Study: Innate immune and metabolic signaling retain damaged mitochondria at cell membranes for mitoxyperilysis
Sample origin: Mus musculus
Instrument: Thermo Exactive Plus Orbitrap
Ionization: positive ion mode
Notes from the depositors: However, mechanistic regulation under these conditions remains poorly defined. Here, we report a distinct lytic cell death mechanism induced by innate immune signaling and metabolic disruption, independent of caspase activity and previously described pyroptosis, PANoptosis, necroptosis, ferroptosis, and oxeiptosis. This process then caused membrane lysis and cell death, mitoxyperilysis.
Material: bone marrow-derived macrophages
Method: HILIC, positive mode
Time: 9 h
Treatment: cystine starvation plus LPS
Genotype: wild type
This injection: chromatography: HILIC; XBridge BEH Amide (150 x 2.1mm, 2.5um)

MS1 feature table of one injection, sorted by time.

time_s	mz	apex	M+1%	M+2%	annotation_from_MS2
421	177.109	2.8e6	5	-
423	125.082	1.1e7	-	-
427	107.060	8.6e6	-	-
430	297.278	9.8e6	20	3
432	99.055	9.5e6	-	-	C4H7N2O+
436	163.098	1.1e7	9	-	C8H11N4+
446	271.262	3.3e7	20	-	C17H35O2+
446	110.071	4.3e6	-	-
448	98.071	9.7e6	-	-	C4H8N3+
448	101.071	9.5e6	4	-	C4H9N2O+
448	151.098	8.0e6	-	-	C7H11N4+
450	125.082	1.2e7	6	-
452	167.092	4.3e7	8	-
452	176.105	3.0e7	-	-
452	135.079	2.7e7	8	-
452	161.082	1.2e7	-	-	C8H9N4+
452	202.108	6.7e6	-	-	C10H12N5+
452	134.071	3.7e6	-	-
452	120.055	3.3e6	-	-
466	139.074	8.4e6	7	-
466	140.082	8.2e6	7	-	C6H10N3O+
477	83.060	1.2e7	5	-	C4H7N2+
479	101.034	6.1e6	3	-
486	415.210	8.3e6	26	3
486	144.982	5.7e6	4	44
486	432.237	4.1e6	26	4
489	187.144	2.1e7	9	-
500	114.091	3.5e6	7	-	C6H12NO+
505	85.040	2.8e6	-	-
507	339.288	8.0e6	23	-	C21H40O4 [M+H-H2O]+
507	473.263	4.1e6	28	4
524	85.076	8.4e6	5	-	C4H9N2+
531	195.122	9.4e6	8	-
538	151.096	5.3e6	7	-
543	239.148	3.3e6	10	-
552	123.055	9.1e7	7	-	C6H7N2O+
581	298.096	1.0e8	12	4	5'-methylthioadenosine, C11H15N5O3S [M+H]+
581	314.091	4.9e6	10	4	5'-Deoxy-5'-(methylsulfinyl)adenosine, C11H15N5O4S [M+H]+
583	136.062	8.2e6	6	-
583	157.974	5.1e6	-	-
586	160.042	3.6e7	7	4
586	335.105	3.1e7	16	4	Penicillin G, C16H18N2O4S [M+H]+
586	176.070	1.7e7	11	-	C10H10NO2+
586	199.001	7.9e6	-	-
586	700.569	5.0e6	42	10	HexCer 34:1;O2, C40H77NO8 [M+H]+
586	393.158	4.7e6	18	-
586	200.996	3.2e6	5	13
586	632.193	3.1e6	29	-
588	168.065	4.2e7	8	1	C8H10NO3+
588	150.055	3.0e7	9	-	C8H8NO2+
588	786.597	3.7e6	50	8	PC 36:2, C44H84NO8P [M+H]+
593	758.565	3.7e6	44	-
595	732.551	8.5e6	41	-
595	760.581	7.2e6	47	11	PC 34:1, C42H82NO8P [M+H]+
598	281.094	1.4e7	14	4
600	339.288	2.7e6	22	-
603	706.535	5.8e6	44	7	PC 30:0, C38H76NO8P [M+H]+
605	300.288	3.2e6	20	-
607	762.524	2.8e6	44	10	C40H76NO10P [M+H]+
612	155.974	1.9e7	4	-
612	197.000	1.5e7	6	-
612	173.984	4.3e6	3	-
617	130.086	3.3e6	7	-	C6H12NO2+
619	323.108	3.5e6	11	9
619	123.079	2.9e6	6	-
622	786.597	5.3e6	49	18	PC 36:2, C44H84NO8P [M+H]+
624	758.565	2.8e6	45	-
627	760.581	8.8e6	46	10	PC 34:1, C42H82NO8P [M+H]+
629	732.551	7.0e6	45	-
629	89.507	2.8e6	-	-
631	734.567	3.6e6	44	11
634	706.535	3.9e6	46	11	PC 30:0, C38H76NO8P [M+H]+
638	98.512	2.5e7	-	-
638	110.020	1.9e7	-	-
638	89.507	3.8e6	-	-
638	127.050	2.7e6	6	-	Thymine, C5H6N2O2 [M+H]+
648	705.587	5.5e6	39	8	SM 34:0;O2, C39H81N2O6P [M+H]+
650	154.990	5.3e6	-	-
650	113.963	5.0e6	3	-
650	163.990	2.9e6	-	-
653	258.278	3.7e6	18	-
653	89.506	2.9e6	-	-
655	793.467	3.3e6	51	38
657	703.571	1.9e8	45	10
657	701.556	6.2e6	44	-
657	399.762	4.9e6	52	-
657	184.073	4.7e6	-	-	C5H15NO4P+
657	730.531	3.0e6	83	-
660	689.556	6.9e6	38	8
662	675.540	1.7e7	40	9	SM 32:1;O2, C37H75N2O6P [M+H]+
662	61.040	2.8e6	-	-
662	346.221	2.7e6	20	-
662	428.372	2.7e6	25	-
664	426.356	1.3e7	28	3	C25H48NO4+
667	170.081	3.9e7	9	1	C8H11NO3 [M+H]+
667	627.532	1.0e7	45	6
667	625.516	3.8e6	45	-
667	85.076	3.2e6	-	-
669	400.341	2.4e7	24	3	C23H46NO4+
669	813.680	1.1e7	48	12	SM 42:2;O2, C47H93N2O6P [M+H]+
669	785.649	4.2e6	54	-	SM 40:2;O2, C45H89N2O6P [M+H]+
671	152.070	6.2e6	9	-	C8H10NO2+
671	332.330	5.9e6	23	4	C23H42N+
671	787.665	3.8e6	56	12
671	398.325	3.5e6	25	-
674	731.603	9.1e6	45	10	SM 36:1;O2, C41H83N2O6P [M+H]+
674	304.299	3.7e6	23	-	C21H38N [M]+
674	762.524	3.1e6	50	11
674	230.247	2.7e6	17	-
676	285.333	3.4e6	-	-
676	399.762	3.1e6	37	-
678	703.571	1.6e8	44	10
678	480.343	7.6e6	26	-	C24H51NO6P+
678	466.328	7.2e6	24	-	C23H48NO6P [M+H]+
678	372.309	5.6e6	23	-
678	689.556	5.3e6	34	7
678	701.556	3.1e6	40	-
681	464.312	1.3e7	25	-
681	675.540	8.3e6	41	-	SM 32:1;O2, C37H75N2O6P [M+H]+
683	89.507	3.1e6	-	-
685	524.370	1.0e8	30	4	LPC 18:0, C26H54NO7P [M+H]+
685	438.296	2.4e7	22	-	LPE O-16:1, C21H44NO6P [M+H]+
685	284.330	1.7e7	-	-	C19H42N+
688	544.338	3.0e6	27	-
690	522.354	2.4e7	30	-
690	510.354	6.0e6	29	-
690	336.313	2.8e6	20	33
692	790.555	4.0e6	-	-
692	510.390	2.7e6	-	-
694	242.283	5.5e8	17	1	C16H36N+
694	496.338	9.1e7	26	4	LPC 16:0, C24H50NO7P [M+H]+
694	519.537	1.3e7	34	29
694	508.375	7.4e6	28	-
697	482.323	1.4e7	23	-
697	491.505	1.2e7	33	30
697	494.323	6.2e6	23	-
699	482.359	1.3e7	23	-
699	480.307	4.3e6	24	-
699	466.328	3.1e6	23	-
701	214.252	4.2e8	15	1
701	228.268	1.0e8	16	1	C15H34N+
701	463.474	8.4e6	31	35
704	524.370	2.2e7	28	4	LPC 18:0, C26H54NO7P [M+H]+
704	464.312	3.8e6	23	-
704	454.291	3.6e6	22	-	C21H45NO7P+
706	438.296	7.1e6	21	-	LPE O-16:1, C21H44NO6P [M+H]+
706	522.354	5.8e6	27	-
706	468.307	3.5e6	24	-	LPC 14:0, C22H46NO7P [M+H]+
708	200.237	6.3e7	14	1	C13H30N+
708	137.046	3.0e6	-	-
711	496.338	1.8e7	27	4	LPC 16:0, C24H50NO7P [M+H]+
715	482.323	4.6e6	24	-
715	143.118	3.7e6	7	-
715	482.359	3.3e6	24	-
715	278.185	2.7e6	32	-
722	187.144	2.7e7	10	-
722	167.092	1.8e7	-	-
722	286.309	7.1e6	19	-
722	583.322	6.0e6	26	5
722	252.108	4.3e6	10	-	Deoxyadenosine, C10H13N5O3 [M+H]+
727	139.050	3.1e6	5	-
727	124.087	2.9e6	7	-
732	220.117	4.9e7	10	1	pantothenic acid, C9H17NO5 [M+H]+
734	300.288	2.8e7	20	2
734	282.278	1.5e7	19	-
734	130.159	8.9e6	8	-
736	192.174	1.0e8	14	1
736	107.070	7.8e6	-	-	C4H11O3+
739	163.133	4.1e7	-	-
739	302.304	7.4e6	17	-
743	137.045	4.7e8	5	-
743	272.185	3.4e7	14	-	C14H26NO4+
743	138.043	6.6e6	6	-
743	113.034	4.1e6	5	-
753	198.087	9.8e6	8	-	C8H12N3O3+
753	170.128	5.9e6	9	-	C8H16N3O+
753	195.098	4.2e6	-	-
755	404.141	1.4e7	16	-
760	248.221	2.4e7	13	-	C13H30NO3+
762	285.216	4.8e6	14	-
764	142.159	4.3e6	9	-	C9H20N+
764	140.143	2.7e6	8	-
767	268.103	1.0e9	11	1	C10H13N5O4 [M+H]+
767	136.062	5.8e7	6	-
767	269.101	1.7e7	8	-
767	160.133	1.2e7	8	-
767	164.136	3.7e6	-	-
769	263.095	5.3e6	13	5	C12H14N4OS [M+H]+
771	114.066	4.5e7	5	-
771	339.140	3.6e6	14	-
774	226.082	1.9e7	10	1
776	112.050	6.2e6	3	-
778	138.128	5.3e6	8	-	C9H16N+
781	144.982	3.3e7	4	43
781	279.169	1.0e7	17	1
781	103.955	3.5e6	-	-
781	121.966	2.7e6	-	-
785	102.128	4.4e6	6	-	C6H16N+
788	153.040	6.6e6	5	-
788	146.117	6.0e6	7	-
